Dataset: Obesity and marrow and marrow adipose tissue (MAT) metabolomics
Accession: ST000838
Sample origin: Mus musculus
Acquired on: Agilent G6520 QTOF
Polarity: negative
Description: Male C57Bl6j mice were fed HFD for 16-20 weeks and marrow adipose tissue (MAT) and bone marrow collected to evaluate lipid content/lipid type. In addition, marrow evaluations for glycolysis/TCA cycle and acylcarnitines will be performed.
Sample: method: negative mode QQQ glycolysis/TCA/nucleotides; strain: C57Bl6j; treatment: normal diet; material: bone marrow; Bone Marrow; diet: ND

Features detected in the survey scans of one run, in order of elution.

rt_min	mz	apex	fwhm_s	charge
6.34	1146.578	1.8e3	19	-
6.34	841.148	1.5e3	17	-
6.34	1088.622	1.5e3	17	-
6.34	602.790	1.4e3	23	-
6.34	243.920	1.3e3	39	-
6.34	831.702	1.3e3	21	-
6.34	246.982	1.1e3	28	-
6.35	825.707	4.9e3	23	-
6.35	1003.578	2.9e3	14	-
6.35	943.623	2.7e3	19	-
6.35	134.896	2.1e3	67	-
6.35	941.627	2.0e3	20	-
6.35	508.833	1.9e3	22	-
6.35	915.646	1.7e3	11	-
6.35	278.045	1.6e3	30	-
6.35	1149.570	1.5e3	12	-
6.35	445.884	1.5e3	31	-
6.35	913.648	1.5e3	9	-
6.35	889.661	1.4e3	19	-
6.35	1133.038	1.2e3	8	1
6.35	505.838	1.1e3	17	-
6.35	463.805	1.1e3	24	-
6.35	960.166	1.1e3	15	1
6.35	626.752	1.0e3	18	-
6.35	604.788	1.0e3	25	-
6.37	885.666	4.5e3	19	1
6.37	618.759	3.7e3	24	-
6.37	676.718	2.6e3	22	-
6.37	871.130	2.1e3	10	1
6.37	870.128	2.0e3	15	1
6.37	173.010	1.8e3	73	-
6.37	999.585	1.8e3	10	-
6.39	560.800	5.1e3	25	-
6.39	1057.546	3.5e3	18	-
6.39	566.792	2.5e3	27	-
6.39	544.831	1.8e3	29	-
6.39	1117.503	1.8e3	15	1
6.39	869.127	1.7e3	16	-
6.39	302.043	1.7e3	14	-
6.39	397.834	1.7e3	35	-
6.39	573.707	1.4e3	33	-
6.39	842.149	1.1e3	11	-
6.39	868.127	1.1e3	6	-
6.40	736.672	5.0e3	22	-
6.40	189.036	4.6e3	27	-
6.40	1063.538	4.4e3	18	1
6.40	682.709	3.5e3	24	-
6.40	301.048	2.9e3	35	-
6.40	1001.572	2.5e3	11	1
6.40	216.070	2.4e3	21	-
6.40	174.089	2.4e3	54	-
6.40	1119.497	2.1e3	16	-
6.40	1017.021	1.7e3	7	1
6.40	910.551	1.5e3	10	-
6.40	828.605	1.4e3	10	-
6.40	1015.020	1.3e3	5	-
6.40	457.790	1.3e3	30	-
6.40	405.847	1.3e3	25	-
6.40	186.046	1.2e3	15	-
6.40	1047.998	1.2e3	10	-
6.40	1136.029	1.1e3	6	-
6.42	187.044	3.5e3	21	-
6.42	202.054	2.3e3	37	-
6.42	945.622	2.1e3	20	-
6.42	824.614	1.7e3	17	-
6.42	1121.499	1.7e3	18	-
6.42	795.631	1.6e3	17	-
6.42	152.004	1.6e3	26	-
6.42	1045.000	1.6e3	15	-
6.42	1016.017	1.5e3	15	-
6.42	1044.001	1.2e3	13	-
6.42	279.918	1.1e3	32	-
6.42	660.749	1.1e3	23	-
6.44	301.879	2.9e3	31	-
6.44	127.051	2.3e3	46	-
6.44	852.587	2.2e3	21	-
6.44	826.611	2.2e3	17	-
6.44	742.667	1.8e3	16	-
6.44	858.580	1.8e3	22	-
6.44	274.049	1.5e3	15	-
6.44	1000.488	1.5e3	4	-
6.44	947.619	1.5e3	17	-
6.44	251.104	1.5e3	28	-
6.44	1075.977	1.4e3	10	-
6.44	952.529	1.2e3	17	-
6.44	345.092	1.1e3	20	-
6.44	231.134	1.1e3	19	-
6.45	419.796	2.6e3	29	-
6.45	361.836	2.1e3	35	-
6.45	800.623	2.1e3	22	-
6.45	146.065	1.7e3	62	-
6.45	176.012	1.7e3	12	-
6.45	684.707	1.5e3	22	-
6.45	1046.994	1.5e3	10	-
6.45	969.507	1.3e3	6	-
6.45	689.621	1.1e3	67	-
6.45	918.540	1.0e3	7	-
6.47	794.632	3.6e3	22	-
6.47	740.667	3.5e3	24	-
6.47	914.544	3.4e3	19	-
6.47	118.971	3.2e3	46	-
6.47	856.583	3.0e3	22	-
6.47	912.545	2.9e3	21	-
6.47	146.984	2.7e3	79	-
6.47	825.606	2.4e3	5	-
6.47	781.090	2.2e3	18	-
6.47	455.792	1.9e3	35	-
6.47	827.601	1.9e3	8	-
6.47	734.675	1.9e3	24	-
6.47	753.111	1.9e3	15	-
6.47	1150.379	1.4e3	6	-
6.47	954.529	1.3e3	9	-
6.47	958.966	1.1e3	4	-
6.49	854.586	2.8e3	22	-
6.49	1030.462	2.6e3	19	-
6.49	1032.458	2.4e3	17	-
6.49	782.089	2.3e3	16	-
6.49	780.091	2.0e3	17	-
6.49	1088.421	1.9e3	7	-
6.49	752.111	1.9e3	17	-
6.49	742.663	1.9e3	25	-
6.49	1090.420	1.7e3	4	-
6.49	155.059	1.7e3	17	-
6.49	929.984	1.7e3	10	-
6.49	966.518	1.6e3	15	-
6.49	754.109	1.5e3	11	-
6.49	751.111	1.4e3	13	-
6.49	823.604	1.3e3	9	-
6.49	1060.423	1.3e3	9	-
6.49	208.937	1.2e3	5	-
6.49	655.626	1.1e3	20	-
6.49	948.532	1.1e3	10	-
6.49	897.000	1.1e3	6	-
6.50	535.713	3.7e3	31	-
6.50	955.973	2.2e3	12	-
6.50	783.087	2.2e3	19	-
6.50	513.750	2.0e3	28	-
6.50	916.540	2.0e3	17	-
6.50	926.983	2.0e3	11	-
6.50	910.540	1.7e3	12	-
6.50	985.946	1.7e3	8	-
6.50	898.002	1.4e3	13	-
6.50	1034.456	1.3e3	10	-
6.50	453.796	1.3e3	29	-
6.50	710.586	1.3e3	17	-
6.50	1086.420	1.2e3	9	-
6.50	870.023	1.2e3	6	-
6.50	629.672	1.1e3	15	-
6.52	593.671	5.0e3	28	-
6.52	968.509	4.9e3	19	-
6.52	737.574	2.7e3	24	-
6.52	957.967	2.4e3	10	1
6.52	1014.918	1.7e3	9	1
6.52	1102.861	1.6e3	8	1
6.52	1044.899	1.6e3	8	-
6.52	978.494	1.5e3	19	-
6.52	984.943	1.5e3	14	-
6.52	163.998	1.4e3	15	-
6.52	631.664	1.3e3	32	-
6.52	950.530	1.3e3	18	-
6.52	969.491	1.3e3	6	-
6.52	604.243	1.2e3	17	-
6.52	201.126	1.2e3	10	-
6.53	471.763	3.8e3	27	-
6.53	956.964	2.2e3	17	-
6.53	927.983	2.2e3	12	1
6.53	784.086	1.9e3	15	-
6.53	735.579	1.8e3	13	-
6.53	119.047	1.6e3	40	-
6.53	395.837	1.6e3	27	-
6.53	571.711	1.4e3	29	-
6.53	1091.408	1.2e3	5	-
6.55	709.589	5.0e3	26	-
6.55	825.506	4.6e3	26	1
6.55	705.595	4.0e3	22	-
6.55	529.721	3.2e3	28	-
6.55	653.627	2.6e3	32	-
6.55	736.569	2.6e3	11	-
6.55	882.469	2.6e3	8	-
6.55	595.669	2.5e3	28	-
6.55	708.590	2.3e3	13	-
6.55	256.853	2.1e3	42	-
6.55	537.711	1.5e3	29	-
6.55	515.749	1.4e3	36	-
6.55	899.002	1.4e3	9	-
6.55	915.443	1.3e3	16	-
6.55	925.975	1.3e3	6	-
6.55	1056.340	1.1e3	16	-
6.55	1188.790	1.1e3	6	-
6.55	687.632	1.1e3	14	-
6.57	767.546	4.5e3	28	-
6.57	765.548	4.2e3	25	-
6.57	477.755	3.0e3	28	-
6.57	889.457	2.9e3	27	-
6.57	769.548	2.8e3	18	-
6.57	912.437	2.2e3	11	-
6.57	645.641	1.9e3	28	-
6.57	859.495	1.5e3	50	-
6.57	1150.359	1.3e3	5	-
6.57	116.072	1.3e3	7	-
6.57	852.486	1.3e3	5	-
6.57	734.574	1.2e3	9	-
6.58	941.426	3.3e3	14	-
6.58	1057.342	2.8e3	17	-
6.58	955.958	2.2e3	11	-
6.58	939.428	2.1e3	15	1
6.58	957.954	1.9e3	10	1
6.58	877.480	1.7e3	29	-
6.58	969.405	1.5e3	9	-
6.58	1173.273	1.5e3	7	-
6.58	986.926	1.5e3	6	1
6.58	1132.834	1.5e3	13	-
6.58	853.488	1.4e3	21	-
6.58	1101.854	1.4e3	10	-
6.58	432.727	1.3e3	29	-
6.58	434.723	1.1e3	24	-
6.58	272.879	1.1e3	10	-
6.60	647.635	5.1e3	30	-
6.60	823.508	3.5e3	29	1
6.60	1001.385	2.7e3	10	1
6.60	738.564	2.6e3	16	1
6.60	203.023	2.5e3	40	-
6.60	587.681	2.5e3	28	-
6.60	1121.293	2.4e3	26	-
6.60	1113.301	2.3e3	26	-
6.60	1028.351	1.5e3	4	1
6.60	706.591	1.4e3	18	-
6.60	365.139	1.3e3	76	-
6.60	1063.337	1.3e3	15	-
6.60	888.476	1.1e3	11	-
6.62	1119.295	3.7e3	23	-
6.62	1059.339	3.4e3	18	1
6.62	769.543	2.7e3	27	-
6.62	763.552	2.6e3	32	-
6.62	882.458	2.5e3	12	-
6.62	913.448	2.2e3	9	-
6.62	663.075	1.8e3	33	-
6.62	258.850	1.8e3	39	-
6.62	198.894	1.5e3	34	-
6.62	208.935	1.3e3	5	-
6.62	1028.453	1.3e3	6	-
6.62	1123.294	1.1e3	17	-
6.62	492.684	1.1e3	32	-
6.63	694.050	2.9e3	25	-
6.63	711.587	2.7e3	27	-
6.63	1058.341	2.2e3	9	-
6.63	956.868	2.0e3	30	-
6.63	821.513	2.0e3	15	-
6.63	811.967	1.9e3	25	-
6.63	696.049	1.8e3	27	-
6.63	1000.381	1.7e3	15	-
6.63	546.285	1.6e3	61	-
6.63	1147.278	1.6e3	8	-
6.63	894.915	1.6e3	22	-
6.63	771.541	1.4e3	14	-
6.63	891.458	1.2e3	16	-
6.65	1115.299	4.0e3	18	-
6.65	250.836	3.9e3	42	-
6.65	943.424	2.8e3	14	1
6.65	722.033	2.7e3	27	-
6.65	1175.261	2.5e3	12	1
6.65	665.072	2.0e3	22	1
6.65	911.451	2.0e3	9	-
6.65	997.387	2.0e3	8	1
6.65	1030.349	1.8e3	7	-
6.65	781.989	1.6e3	30	-
6.65	1116.286	1.5e3	6	-
6.65	662.075	1.4e3	24	-
6.65	984.845	1.4e3	6	-
6.65	703.598	1.1e3	25	-
6.65	272.003	1.1e3	13	-
6.67	1117.297	4.8e3	20	-
6.67	693.052	3.2e3	24	-
6.67	837.951	2.7e3	24	-
6.67	723.031	2.5e3	28	-
6.67	840.946	2.4e3	26	-
6.67	896.911	2.4e3	29	-
6.67	808.970	2.2e3	28	-
6.67	954.872	1.9e3	30	-
6.67	779.992	1.8e3	27	-
6.67	953.872	1.6e3	27	-
6.67	308.796	1.6e3	43	-
6.67	1179.253	1.5e3	17	-
6.67	606.599	1.4e3	23	-
6.67	1111.308	1.2e3	11	-
6.67	374.768	1.1e3	26	-
6.67	428.708	1.1e3	27	-
6.67	891.450	1.1e3	9	-
6.68	868.928	2.9e3	30	-
6.68	695.049	2.6e3	24	-
6.68	721.036	2.2e3	29	-
6.68	810.968	2.2e3	27	-
6.68	664.073	2.1e3	27	-
6.68	155.064	2.0e3	14	-
6.68	895.912	2.0e3	23	-
6.68	316.809	1.9e3	30	-
6.68	924.899	1.8e3	6	-
6.68	1058.330	1.7e3	8	-
6.68	1012.830	1.6e3	29	-
6.68	1071.790	1.6e3	27	-
6.68	735.565	1.4e3	4	-
6.68	782.986	1.3e3	23	-
6.68	900.905	1.2e3	29	-
6.68	842.944	1.2e3	15	-
6.68	486.667	1.1e3	32	-
6.68	189.973	1.1e3	8	-
6.70	248.840	2.9e3	45	-
6.70	692.054	2.8e3	25	-
6.70	869.927	2.7e3	24	1
6.70	838.950	2.6e3	26	-
6.70	809.969	2.4e3	28	-
6.70	1132.744	2.0e3	14	1
6.70	1173.251	1.9e3	16	1
6.70	1159.724	1.8e3	21	-
6.70	958.864	1.7e3	26	-
6.70	829.503	1.6e3	30	-
6.70	1070.792	1.2e3	8	-
6.70	812.966	1.2e3	19	-
6.70	867.490	1.2e3	68	-
6.70	1046.800	1.2e3	22	-
6.70	726.032	1.1e3	6	-
6.72	839.948	2.8e3	31	-
6.72	927.887	2.8e3	21	1
6.72	897.908	2.8e3	27	-
6.72	867.930	2.5e3	29	-
6.72	941.399	2.5e3	6	-
6.72	861.496	2.1e3	68	-
6.72	691.058	1.9e3	25	-
6.72	600.589	1.7e3	36	-
6.72	914.429	1.6e3	5	-
6.72	807.974	1.6e3	22	-
6.72	986.846	1.6e3	25	-
6.72	983.849	1.5e3	25	-
6.72	1041.809	1.4e3	32	-
6.72	540.633	1.3e3	34	-
6.72	1129.759	1.3e3	7	-
6.72	1099.765	1.1e3	26	-
6.73	1014.827	2.4e3	22	1
6.73	1072.785	2.0e3	22	1
6.73	780.992	1.9e3	25	-
6.73	1101.766	1.8e3	19	1
6.73	821.505	1.8e3	18	-
6.73	899.906	1.8e3	26	-
6.73	1042.808	1.7e3	26	-
6.73	841.945	1.6e3	25	-
6.73	1188.704	1.6e3	21	1
6.73	1161.721	1.5e3	11	1
6.73	778.994	1.5e3	23	-
6.73	544.625	1.4e3	25	-
6.73	1191.698	1.4e3	26	-
6.73	1070.803	1.3e3	11	-
6.73	865.934	1.3e3	25	-
6.73	598.593	1.3e3	28	-
6.73	490.686	1.3e3	32	-
6.73	268.945	1.0e3	8	-
6.75	836.952	1.9e3	23	-
6.75	925.888	1.9e3	30	-
6.75	909.352	1.8e3	5	-
6.75	880.370	1.7e3	10	-
6.75	720.037	1.5e3	25	-
6.75	725.029	1.4e3	34	-
6.75	366.755	1.3e3	32	-
6.75	776.462	1.1e3	25	-
6.77	1043.807	2.2e3	23	-
6.77	866.930	2.2e3	28	-
6.77	424.714	2.0e3	40	-
6.77	1130.750	1.9e3	19	1
6.77	482.674	1.8e3	31	-
6.77	924.891	1.7e3	15	-
6.77	1071.782	1.6e3	7	-
6.77	1011.830	1.4e3	21	-
6.77	132.921	1.3e3	71	-
6.78	898.906	2.5e3	28	-
6.78	955.866	2.1e3	27	-
6.78	542.630	1.9e3	36	-
6.78	985.847	1.8e3	18	-
6.78	1100.773	1.5e3	30	-
6.80	568.272	3.5e3	41	-
6.80	724.029	2.3e3	29	-
6.80	1013.827	2.1e3	25	-
6.80	484.670	1.7e3	43	-
6.80	314.812	1.3e3	36	-
6.80	1040.804	1.2e3	8	-
6.80	886.470	1.2e3	6	-
6.82	426.711	1.9e3	41	-
6.82	252.834	1.9e3	42	-
6.82	909.363	1.9e3	6	-
6.82	1160.723	1.6e3	17	-
6.82	1158.724	1.4e3	19	-
6.82	453.790	1.3e3	14	-
6.82	706.494	1.2e3	5	-
6.82	770.444	1.1e3	7	-
6.83	96.923	2.9e3	80	-
6.83	1115.265	2.5e3	5	-
6.83	1044.804	1.8e3	29	-
6.83	742.461	1.7e3	72	-
6.83	592.580	1.6e3	10	-
6.83	1129.746	1.3e3	17	-
6.83	550.642	1.2e3	25	-
6.83	1192.699	1.1e3	24	-
